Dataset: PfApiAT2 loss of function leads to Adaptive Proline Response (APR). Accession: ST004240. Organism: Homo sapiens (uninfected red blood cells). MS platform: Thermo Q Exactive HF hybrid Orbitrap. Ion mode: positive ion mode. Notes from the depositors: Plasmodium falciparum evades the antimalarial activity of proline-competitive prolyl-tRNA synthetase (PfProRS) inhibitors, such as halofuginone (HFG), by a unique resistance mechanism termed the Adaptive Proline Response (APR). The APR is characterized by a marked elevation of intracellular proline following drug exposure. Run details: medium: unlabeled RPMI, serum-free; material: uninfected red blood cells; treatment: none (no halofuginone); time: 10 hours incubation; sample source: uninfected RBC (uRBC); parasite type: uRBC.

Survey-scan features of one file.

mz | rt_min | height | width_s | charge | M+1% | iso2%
84.960 | 9.66 | 8.2e5 | 14 | - | - | -
143.997 | 9.66 | 6.9e5 | 28 | - | - | -
186.213 | 9.66 | 5.7e5 | 11 | - | - | -
214.118 | 9.66 | 5.1e5 | 3 | - | - | -
230.152 | 9.66 | 2.7e5 | 4 | - | - | -
215.089 | 9.67 | 2.9e5 | 4 | - | - | -
187.218 | 9.68 | 2.6e5 | 4 | - | - | -
125.986 | 9.69 | 2.0e6 | 1 | - | - | -
141.066 | 9.70 | 2.6e5 | 6 | - | - | -
124.087 | 9.71 | 8.6e5 | 3 | - | - | -
125.986 | 9.72 | 1.9e6 | 2 | - | - | -
118.065 | 9.72 | 8.6e5 | 2 | - | - | -
288.289 | 9.72 | 2.9e5 | 121 | - | - | -
272.106 | 9.74 | 4.3e5 | 4 | 1 | 12 | -
125.986 | 9.74 | 1.9e6 | 1 | - | - | -
186.213 | 9.74 | 5.8e5 | 6 | - | - | -
102.128 | 9.75 | 2.0e6 | 1 | - | - | -
187.218 | 9.75 | 2.4e5 | 2 | - | - | -
75.100 | 9.76 | 9.0e5 | 1 | - | - | -
72.081 | 9.76 | 3.2e5 | 4 | - | - | -
102.128 | 9.78 | 2.0e6 | 1 | - | - | -
176.128 | 9.78 | 2.0e6 | 5 | - | - | -
84.960 | 9.78 | 7.6e5 | 31 | - | - | -
186.215 | 9.78 | 6.3e5 | 3 | - | - | -
187.218 | 9.78 | 2.5e5 | 2 | - | - | -
146.165 | 9.79 | 2.1e6 | 6 | - | - | -
75.100 | 9.79 | 9.6e5 | 2 | - | - | -
124.087 | 9.80 | 8.4e5 | 2 | - | - | -
187.218 | 9.81 | 2.5e5 | 1 | - | - | -
203.150 | 9.82 | 9.4e5 | 4 | 1 | 9 | -
118.065 | 9.82 | 8.4e5 | 3 | - | - | -
102.128 | 9.83 | 2.2e6 | 4 | - | - | -
125.986 | 9.83 | 2.0e6 | 3 | - | - | -
141.958 | 9.83 | 8.1e5 | 13 | - | - | -
125.986 | 9.85 | 2.0e6 | 3 | - | - | -
408.130 | 9.85 | 1.5e6 | 15 | 2 | 48 | -
124.087 | 9.85 | 9.0e5 | 4 | - | - | -
144.982 | 9.85 | 8.9e5 | 21 | - | - | -
114.092 | 9.85 | 4.5e5 | 125 | - | - | -
163.133 | 9.85 | 2.0e6 | 5 | - | - | -
118.065 | 9.85 | 8.2e5 | 2 | - | - | -
186.213 | 9.85 | 6.3e5 | 17 | - | - | -
407.122 | 9.85 | 3.5e5 | 13 | - | - | -
187.218 | 9.85 | 2.9e5 | 3 | - | - | -
146.154 | 9.86 | 2.3e5 | 115 | - | - | -
161.128 | 9.87 | 6.3e5 | 5 | - | - | -
125.986 | 9.88 | 1.6e6 | 2 | - | - | -
178.086 | 9.88 | 4.3e5 | 5 | 1 | 16 | -
124.087 | 9.88 | 8.8e5 | 3 | - | - | -
72.081 | 9.89 | 3.0e5 | 9 | - | - | -
174.160 | 9.90 | 2.9e5 | 7 | 1 | 11 | -
144.982 | 9.90 | 8.8e5 | 2 | - | - | -
125.986 | 9.92 | 1.9e6 | 3 | - | - | -
146.117 | 9.92 | 2.7e5 | 7 | - | - | -
156.077 | 9.94 | 2.5e5 | 14 | - | - | -
131.162 | 9.95 | 6.7e5 | 80 | - | - | -
125.986 | 9.95 | 1.6e6 | 2 | - | - | -
124.087 | 9.95 | 8.6e5 | 3 | - | - | -
187.218 | 9.95 | 2.4e5 | 5 | - | - | -
167.013 | 9.97 | 1.1e6 | 30 | - | - | -
118.065 | 9.97 | 8.5e5 | 7 | - | - | -
187.219 | 9.97 | 2.7e5 | 1 | - | - | -
216.096 | 9.99 | 2.6e5 | 22 | - | - | -
142.948 | 9.99 | 2.7e5 | 122 | - | - | -
144.982 | 10.00 | 7.5e5 | 6 | - | - | -
186.214 | 10.00 | 5.5e5 | 14 | - | - | -
141.958 | 10.00 | 7.1e5 | 11 | - | - | -
188.175 | 10.01 | 6.1e5 | 5 | 1 | 12 | -
124.087 | 10.01 | 7.3e5 | 2 | - | - | -
187.218 | 10.01 | 2.7e5 | 6 | - | - | -
170.092 | 10.04 | 1.4e6 | 2 | - | - | -
124.087 | 10.05 | 7.8e5 | 2 | - | - | -
163.133 | 10.06 | 2.1e6 | 11 | - | - | -
192.123 | 10.06 | 3.5e5 | 6 | - | - | -
186.213 | 10.07 | 5.4e5 | 10 | - | - | -
170.092 | 10.08 | 1.6e6 | 5 | 1 | 8 | -
102.128 | 10.08 | 2.1e6 | 10 | - | - | -
75.100 | 10.08 | 1.1e6 | 12 | - | - | -
72.081 | 10.08 | 2.9e5 | 9 | - | - | -
187.218 | 10.08 | 2.4e5 | 2 | - | - | -
125.986 | 10.09 | 1.6e6 | 8 | - | - | -
174.112 | 10.09 | 2.5e5 | 4 | - | - | -
89.060 | 10.09 | 2.4e5 | 41 | - | - | -
216.096 | 10.09 | 2.8e5 | 16 | - | - | -
244.111 | 10.12 | 1.3e6 | 4 | 1 | 12 | -
118.065 | 10.12 | 8.6e5 | 7 | - | - | -
282.067 | 10.12 | 2.5e5 | 3 | - | - | -
124.087 | 10.13 | 7.3e5 | 3 | - | - | -
123.081 | 10.13 | 2.6e5 | 96 | - | - | -
187.218 | 10.15 | 2.6e5 | 3 | - | - | -
124.087 | 10.16 | 6.5e5 | 1 | - | - | -
129.139 | 10.16 | 3.5e5 | 37 | - | - | -
100.112 | 10.16 | 2.6e5 | 7 | - | - | -
164.136 | 10.16 | 2.4e5 | 120 | - | - | -
187.218 | 10.17 | 2.8e5 | 1 | - | - | -
102.128 | 10.18 | 2.1e6 | 5 | - | - | -
124.087 | 10.18 | 7.9e5 | 4 | - | - | -
125.986 | 10.19 | 1.5e6 | 5 | - | - | -
186.214 | 10.19 | 6.4e5 | 10 | - | - | -
144.982 | 10.20 | 8.2e5 | 13 | - | - | -
187.218 | 10.21 | 2.8e5 | 8 | - | - | -
75.100 | 10.21 | 9.4e5 | 3 | - | - | -
75.100 | 10.21 | 9.0e5 | 1 | - | - | -
141.958 | 10.23 | 1.2e6 | 11 | - | - | -
159.969 | 10.23 | 5.5e5 | 14 | - | - | -
186.214 | 10.25 | 5.2e5 | 10 | - | - | -
102.128 | 10.26 | 2.1e6 | 2 | - | - | -
144.982 | 10.26 | 9.5e5 | 7 | - | - | -
83.060 | 10.26 | 4.0e5 | 26 | - | - | -
72.081 | 10.27 | 2.9e5 | 14 | - | - | -
102.128 | 10.29 | 2.0e6 | 6 | - | - | -
118.065 | 10.29 | 8.3e5 | 5 | - | - | -
124.087 | 10.29 | 7.9e5 | 3 | - | - | -
84.960 | 10.29 | 5.5e5 | 24 | - | - | -
216.096 | 10.29 | 2.4e5 | 30 | - | - | -
125.986 | 10.30 | 1.5e6 | 5 | - | - | -
124.087 | 10.30 | 8.2e5 | 2 | - | - | -
100.112 | 10.30 | 2.7e5 | 49 | - | - | -
231.170 | 10.32 | 3.0e5 | 5 | - | - | -
124.087 | 10.33 | 7.7e5 | 3 | - | - | -
186.214 | 10.33 | 5.4e5 | 9 | - | - | -
186.214 | 10.33 | 5.0e5 | 8 | - | - | -
187.218 | 10.33 | 3.1e5 | 2 | - | - | -
125.987 | 10.38 | 1.4e6 | 3 | - | - | -
215.139 | 10.39 | 4.3e5 | 6 | 1 | 14 | -
399.144 | 10.41 | 3.1e5 | 8 | 1 | 32 | -
72.081 | 10.42 | 2.5e5 | 8 | - | - | -
187.218 | 10.43 | 2.6e5 | 2 | - | - | -
141.958 | 10.43 | 1.2e6 | 8 | - | - | -
144.982 | 10.44 | 7.3e5 | 12 | - | - | -
118.087 | 10.44 | 2.2e6 | 10 | - | - | -
141.958 | 10.45 | 9.2e5 | 22 | - | - | -
102.128 | 10.46 | 2.0e6 | 9 | - | - | -
124.087 | 10.46 | 7.1e5 | 22 | - | - | -
175.144 | 10.46 | 4.0e5 | 4 | - | - | -
75.100 | 10.46 | 1.0e6 | 2 | - | - | -
125.986 | 10.48 | 1.5e6 | 10 | 1 | 6 | -
188.228 | 10.48 | 7.6e5 | 284 | - | - | -
252.144 | 10.48 | 4.2e5 | 5 | - | - | -
187.219 | 10.49 | 2.5e5 | 2 | - | - | -
154.134 | 10.50 | 2.0e6 | 4 | - | - | -
236.079 | 10.52 | 1.5e6 | 5 | - | - | -
220.105 | 10.52 | 8.4e5 | 5 | - | - | -
118.065 | 10.52 | 8.2e5 | 3 | - | - | -
257.172 | 10.52 | 5.2e5 | 4 | 1 | 12 | -
118.086 | 10.52 | 1.9e6 | 2 | - | - | -
186.228 | 10.53 | 5.2e5 | 3 | - | - | -
113.108 | 10.53 | 1.3e6 | 2 | - | - | -
75.100 | 10.53 | 9.2e5 | 1 | - | - | -
214.079 | 10.54 | 4.2e5 | 73 | - | - | -
102.128 | 10.54 | 1.8e6 | 1 | - | - | -
75.100 | 10.55 | 9.3e5 | 4 | - | - | -
186.213 | 10.56 | 5.6e5 | 14 | - | - | -
187.218 | 10.58 | 2.7e5 | 3 | - | - | -
118.065 | 10.58 | 8.5e5 | 2 | - | - | -
83.060 | 10.59 | 3.9e5 | 18 | - | - | -
158.154 | 10.59 | 3.6e5 | 95 | - | - | -
104.107 | 10.60 | 1.9e6 | 3 | - | - | -
186.213 | 10.60 | 5.7e5 | 12 | - | - | -
72.081 | 10.60 | 2.7e5 | 5 | - | - | -
215.089 | 10.61 | 3.1e5 | 5 | - | - | -
537.195 | 10.61 | 2.5e5 | 2 | - | - | -
118.065 | 10.61 | 8.5e5 | 3 | - | - | -
102.128 | 10.62 | 2.1e6 | 13 | - | - | -
296.066 | 10.62 | 1.9e6 | 3 | 1 | 9 | 7
125.986 | 10.62 | 1.6e6 | 8 | - | - | -
167.013 | 10.62 | 1.1e6 | 46 | - | - | -
186.214 | 10.62 | 5.9e5 | 7 | - | - | -
143.997 | 10.62 | 5.1e5 | 52 | - | - | -
249.184 | 10.62 | 3.6e5 | 6 | - | - | -
116.071 | 10.62 | 2.4e5 | 7 | - | - | -
114.092 | 10.66 | 4.1e5 | 24 | - | - | -
72.081 | 10.66 | 2.7e5 | 3 | - | - | -
118.065 | 10.68 | 8.4e5 | 3 | - | - | -
186.230 | 10.68 | 6.7e5 | 122 | - | - | -
214.102 | 10.68 | 4.3e5 | 2 | - | - | -
144.982 | 10.71 | 6.9e5 | 9 | - | - | -
118.087 | 10.71 | 1.9e6 | 3 | - | - | -
118.065 | 10.71 | 8.6e5 | 2 | - | - | -
216.095 | 10.73 | 2.6e5 | 9 | 1 | 15 | -
118.087 | 10.76 | 2.0e6 | 3 | - | - | -
118.065 | 10.76 | 7.9e5 | 2 | - | - | -
125.986 | 10.76 | 1.5e6 | 3 | - | - | -
75.100 | 10.76 | 1.1e6 | 10 | - | - | -
124.087 | 10.76 | 6.8e5 | 2 | - | - | -
187.218 | 10.76 | 2.7e5 | 5 | - | - | -
187.218 | 10.79 | 2.5e5 | 1 | - | - | -
102.128 | 10.80 | 1.8e6 | 5 | - | - | -
124.087 | 10.81 | 5.7e5 | 2 | - | - | -
187.218 | 10.82 | 2.5e5 | 4 | - | - | -
204.123 | 10.82 | 3.0e5 | 1 | - | - | -
118.086 | 10.83 | 2.0e6 | 5 | - | - | -
125.986 | 10.83 | 1.3e6 | 9 | - | - | -
118.065 | 10.83 | 8.0e5 | 5 | - | - | -
124.087 | 10.83 | 6.9e5 | 1 | - | - | -
176.128 | 10.84 | 5.6e5 | 8 | 1 | 9 | -
124.087 | 10.87 | 6.0e5 | 2 | - | - | -
114.092 | 10.88 | 3.8e5 | 10 | 1 | 7 | -
118.086 | 10.88 | 1.7e6 | 3 | - | - | -
141.958 | 10.88 | 1.0e6 | 11 | - | - | -
118.065 | 10.89 | 8.5e5 | 2 | - | - | -
129.139 | 10.89 | 4.8e5 | 15 | - | - | -
102.128 | 10.89 | 1.9e6 | 2 | - | - | -
124.087 | 10.91 | 5.5e5 | 3 | - | - | -
187.218 | 10.91 | 2.7e5 | 2 | - | - | -
72.081 | 10.91 | 3.3e5 | 12 | - | - | -
129.139 | 10.92 | 7.7e5 | 2 | - | - | -
118.065 | 10.93 | 8.2e5 | 3 | - | - | -
72.081 | 10.93 | 4.4e5 | 1 | - | - | -
83.060 | 10.93 | 3.2e5 | 3 | - | - | -
187.218 | 10.93 | 2.5e5 | 4 | - | - | -
212.105 | 10.93 | 1.8e6 | 5 | 1 | 9 | -
118.087 | 10.93 | 1.6e6 | 4 | - | - | -
186.214 | 10.93 | 6.1e5 | 7 | - | - | -
216.095 | 10.94 | 2.4e5 | 12 | - | - | -
83.060 | 10.97 | 3.6e5 | 29 | 1 | 7 | -
75.100 | 10.99 | 1.0e6 | 4 | - | - | -
118.065 | 10.99 | 8.5e5 | 5 | - | - | -
129.139 | 10.99 | 1.6e6 | 2 | - | - | -
125.986 | 10.99 | 1.1e6 | 2 | - | - | -
123.595 | 10.99 | 8.7e5 | 2 | - | - | -
112.112 | 10.99 | 4.0e5 | 4 | - | - | -
102.128 | 11.00 | 1.8e6 | 6 | - | - | -
141.958 | 11.00 | 6.8e5 | 2 | - | - | -
187.218 | 11.00 | 2.8e5 | 3 | - | - | -
215.089 | 11.00 | 2.7e5 | 2 | - | - | -
123.595 | 11.01 | 1.1e6 | 2 | - | - | -
102.128 | 11.02 | 1.9e6 | 2 | - | - | -
196.170 | 11.02 | 2.0e6 | 350 | - | - | -
125.986 | 11.02 | 1.9e6 | 2 | - | - | -
118.086 | 11.02 | 1.6e6 | 4 | - | - | -
144.982 | 11.02 | 8.2e5 | 25 | 1 | 5 | -
124.087 | 11.02 | 7.8e5 | 6 | - | - | -
149.023 | 11.02 | 6.9e5 | 10 | 1 | 6 | -
84.960 | 11.02 | 5.6e5 | 55 | - | - | -
158.154 | 11.02 | 4.8e5 | 68 | - | - | -
107.070 | 11.02 | 4.6e5 | 110 | - | - | -
296.045 | 11.02 | 3.6e5 | 125 | - | - | -
391.284 | 11.02 | 2.6e5 | 5 | - | - | -
116.071 | 11.02 | 2.5e5 | 1 | - | - | -
195.123 | 11.02 | 2.4e5 | 27 | - | - | -
102.128 | 11.03 | 1.6e6 | 1 | - | - | -
75.100 | 11.04 | 8.0e5 | 2 | - | - | -
118.086 | 11.05 | 1.6e6 | 1 | - | - | -
125.987 | 11.05 | 1.2e6 | 2 | - | - | -
124.087 | 11.05 | 5.5e5 | 2 | - | - | -
187.218 | 11.05 | 2.6e5 | 5 | - | - | -
72.081 | 11.05 | 7.6e5 | 7 | - | - | -
182.985 | 11.06 | 2.1e6 | 1 | 1 | 6 | 20
159.969 | 11.06 | 1.2e6 | 1 | - | - | -
113.964 | 11.06 | 3.2e5 | 1 | - | - | -
143.959 | 11.06 | 2.6e5 | 1 | - | - | -
75.100 | 11.07 | 9.4e5 | 3 | 1 | 4 | -
118.065 | 11.07 | 8.9e5 | 2 | - | - | -
118.087 | 11.08 | 1.4e6 | 2 | - | - | -
141.958 | 11.08 | 9.6e5 | 11 | - | - | -
72.081 | 11.08 | 7.7e5 | 3 | - | - | -
205.155 | 11.08 | 2.5e5 | 6 | - | - | -
102.128 | 11.10 | 1.8e6 | 5 | - | - | -
118.087 | 11.10 | 1.4e6 | 5 | - | - | -
112.112 | 11.11 | 6.0e5 | 10 | - | - | -
72.081 | 11.12 | 7.7e5 | 1 | 1 | 6 | -
186.213 | 11.13 | 5.5e5 | 3 | - | - | -
187.218 | 11.13 | 2.7e5 | 3 | - | - | -
75.100 | 11.14 | 9.7e5 | 1 | - | - | -
72.081 | 11.14 | 7.1e5 | 3 | - | - | -
124.087 | 11.15 | 5.3e5 | 3 | - | - | -
118.065 | 11.15 | 7.7e5 | 5 | - | - | -
102.128 | 11.16 | 1.8e6 | 8 | - | - | -
215.089 | 11.17 | 3.2e5 | 5 | - | - | -
118.087 | 11.18 | 1.3e6 | 1 | - | - | -
75.100 | 11.18 | 8.5e5 | 1 | - | - | -
214.079 | 11.18 | 4.4e5 | 49 | - | - | -
124.087 | 11.19 | 6.1e5 | 3 | - | - | -
112.112 | 11.19 | 5.9e5 | 7 | 1 | 11 | -
118.087 | 11.19 | 1.5e6 | 3 | - | - | -
100.112 | 11.19 | 2.3e5 | 104 | - | - | -
72.081 | 11.20 | 6.7e5 | 1 | - | - | -
243.645 | 11.20 | 5.3e5 | 7 | - | - | -
147.168 | 11.20 | 2.1e6 | 9 | - | - | -
186.213 | 11.21 | 5.4e5 | 9 | - | - | -
216.096 | 11.21 | 2.8e5 | 33 | - | - | -
484.276 | 11.22 | 1.3e6 | 6 | 1 | 24 | -
125.986 | 11.22 | 1.3e6 | 9 | 1 | 5 | -
124.087 | 11.22 | 6.1e5 | 5 | 1 | 8 | -
114.092 | 11.22 | 4.0e5 | 82 | 1 | 11 | -
118.065 | 11.23 | 8.7e5 | 12 | - | - | -
186.214 | 11.23 | 5.5e5 | 2 | - | - | -
143.997 | 11.23 | 4.3e5 | 145 | - | - | -
147.162 | 11.23 | 3.8e5 | 45 | 1 | 10 | -
186.230 | 11.23 | 6.0e5 | 47 | - | - | -
187.218 | 11.23 | 2.8e5 | 7 | - | - | -
186.213 | 11.25 | 5.9e5 | 3 | - | - | -
118.086 | 11.29 | 1.3e6 | 2 | - | - | -
72.081 | 11.30 | 7.2e5 | 2 | - | - | -
118.086 | 11.31 | 1.4e6 | 2 | - | - | -
75.100 | 11.32 | 9.5e5 | 4 | - | - | -
163.133 | 11.32 | 2.0e6 | 4 | - | - | -
125.986 | 11.32 | 1.2e6 | 4 | - | - | -
124.087 | 11.32 | 5.2e5 | 6 | - | - | -
129.102 | 11.32 | 4.6e5 | 2 | - | - | -
102.128 | 11.33 | 1.7e6 | 1 | - | - | -
102.128 | 11.36 | 1.6e6 | 2 | - | - | -
186.213 | 11.36 | 5.4e5 | 11 | - | - | -
75.100 | 11.36 | 8.6e5 | 1 | - | - | -
72.081 | 11.37 | 7.0e5 | 3 | - | - | -
112.112 | 11.37 | 5.7e5 | 13 | - | - | -
129.102 | 11.37 | 9.3e5 | 6 | - | - | -
187.218 | 11.37 | 2.8e5 | 5 | - | - | -
141.958 | 11.40 | 1.1e6 | 10 | - | - | -
144.982 | 11.40 | 7.0e5 | 28 | - | - | -
75.100 | 11.42 | 8.5e5 | 2 | - | - | -
72.081 | 11.42 | 6.5e5 | 2 | - | - | -
129.139 | 11.43 | 2.2e6 | 1 | - | - | -
186.214 | 11.45 | 6.1e5 | 12 | - | - | -
124.087 | 11.45 | 5.0e5 | 5 | - | - | -
141.958 | 11.45 | 1.1e6 | 11 | - | - | -
163.133 | 11.46 | 2.1e6 | 8 | - | - | -
129.139 | 11.47 | 2.1e6 | 2 | - | - | -
125.986 | 11.47 | 1.3e6 | 10 | - | - | -
184.073 | 11.47 | 1.0e6 | 21 | - | - | -
124.087 | 11.47 | 5.1e5 | 2 | 1 | 8 | -
187.218 | 11.47 | 2.8e5 | 4 | - | - | -
214.647 | 11.49 | 1.1e6 | 6 | 2 | 25 | -
187.218 | 11.49 | 2.6e5 | 4 | - | - | -
147.168 | 11.50 | 1.6e6 | 1 | - | - | -
118.065 | 11.50 | 8.1e5 | 3 | - | - | -
161.165 | 11.51 | 4.5e5 | 11 | - | - | -
102.128 | 11.52 | 1.6e6 | 6 | - | - | -
147.169 | 11.52 | 1.6e6 | 1 | - | - | -
124.087 | 11.52 | 4.9e5 | 4 | - | - | -
129.139 | 11.54 | 2.1e6 | 3 | 1 | 9 | -
186.213 | 11.54 | 5.2e5 | 18 | - | - | -
118.065 | 11.56 | 7.8e5 | 3 | - | - | -
72.081 | 11.56 | 6.8e5 | 9 | - | - | -
124.087 | 11.57 | 4.4e5 | 2 | - | - | -
129.139 | 11.58 | 1.9e6 | 5 | - | - | -
72.081 | 11.61 | 5.8e5 | 1 | - | - | -
102.128 | 11.61 | 1.5e6 | 4 | - | - | -
124.087 | 11.61 | 4.3e5 | 3 | - | - | -
216.095 | 11.62 | 2.6e5 | 19 | - | - | -
72.081 | 11.62 | 5.6e5 | 2 | - | - | -
187.218 | 11.64 | 2.7e5 | 5 | - | - | -
252.163 | 11.65 | 1.4e6 | 6 | 2 | 29 | -
141.958 | 11.67 | 7.6e5 | 6 | - | - | -
229.155 | 11.68 | 3.4e5 | 5 | 1 | 14 | -
215.089 | 11.68 | 3.3e5 | 3 | - | - | -
147.612 | 11.68 | 3.1e5 | 5 | - | - | -
187.218 | 11.69 | 2.5e5 | 2 | - | - | -
72.081 | 11.69 | 5.4e5 | 3 | - | - | -
102.128 | 11.71 | 1.7e6 | 11 | - | - | -
125.986 | 11.71 | 1.5e6 | 13 | - | - | -
118.065 | 11.71 | 7.8e5 | 10 | - | - | -
422.128 | 11.71 | 7.4e5 | 39 | - | - | -
72.081 | 11.71 | 6.6e5 | 2 | - | - | -
186.214 | 11.71 | 5.9e5 | 7 | - | - | -
84.960 | 11.71 | 5.0e5 | 124 | - | - | -
124.087 | 11.71 | 4.9e5 | 6 | - | - | -
107.070 | 11.71 | 4.4e5 | 20 | - | - | -
89.060 | 11.71 | 2.8e5 | 146 | - | - | -
75.100 | 11.72 | 6.6e5 | 2 | - | - | -
243.157 | 11.72 | 2.2e5 | 7 | - | - | -
141.958 | 11.73 | 6.8e5 | 5 | - | - | -
187.218 | 11.75 | 2.6e5 | 4 | - | - | -
124.087 | 11.76 | 4.4e5 | 4 | - | - | -
72.081 | 11.77 | 5.6e5 | 3 | - | - | -
186.213 | 11.79 | 5.3e5 | 6 | - | - | -
72.081 | 11.79 | 5.2e5 | 2 | - | - | -
214.079 | 11.79 | 4.8e5 | 32 | - | - | -
187.218 | 11.79 | 2.8e5 | 3 | - | - | -
129.139 | 11.80 | 2.0e6 | 12 | - | - | -
118.087 | 11.80 | 1.6e6 | 17 | - | - | -
186.213 | 11.80 | 5.9e5 | 4 | - | - | -
217.107 | 11.80 | 5.7e5 | 240 | - | - | -
200.201 | 11.80 | 3.1e5 | 55 | - | - | -
72.081 | 11.82 | 6.2e5 | 3 | - | - | -
107.070 | 11.83 | 4.3e5 | 17 | - | - | -
187.218 | 11.83 | 2.7e5 | 2 | - | - | -
125.986 | 11.84 | 1.1e6 | 2 | - | - | -
83.060 | 11.84 | 3.6e5 | 9 | - | - | -
422.629 | 11.86 | 3.9e5 | 29 | - | - | -
457.168 | 11.86 | 4.8e5 | 5 | 1 | 22 | 15
124.087 | 11.86 | 4.8e5 | 7 | - | - | -
229.088 | 11.87 | 6.7e5 | 5 | 2 | 19 | -
72.081 | 11.87 | 5.8e5 | 2 | 1 | 7 | -
186.213 | 11.87 | 4.8e5 | 4 | - | - | -
187.218 | 11.88 | 2.5e5 | 1 | - | - | -
118.065 | 11.88 | 8.2e5 | 5 | - | - | -
214.079 | 11.90 | 4.6e5 | 59 | - | - | -
186.214 | 11.90 | 5.4e5 | 6 | - | - | -
141.958 | 11.91 | 8.1e5 | 51 | - | - | -
194.154 | 11.92 | 2.4e5 | 265 | - | - | -
72.081 | 11.92 | 5.0e5 | 16 | - | - | -
124.087 | 11.93 | 4.5e5 | 1 | - | - | -
125.986 | 11.94 | 1.2e6 | 9 | - | - | -
730.549 | 11.94 | 2.7e5 | 2 | - | - | -
118.086 | 11.95 | 1.5e6 | 10 | - | - | -
118.065 | 11.95 | 8.0e5 | 5 | - | - | -
186.213 | 11.95 | 5.9e5 | 7 | - | - | -
186.214 | 11.95 | 5.7e5 | 9 | - | - | -
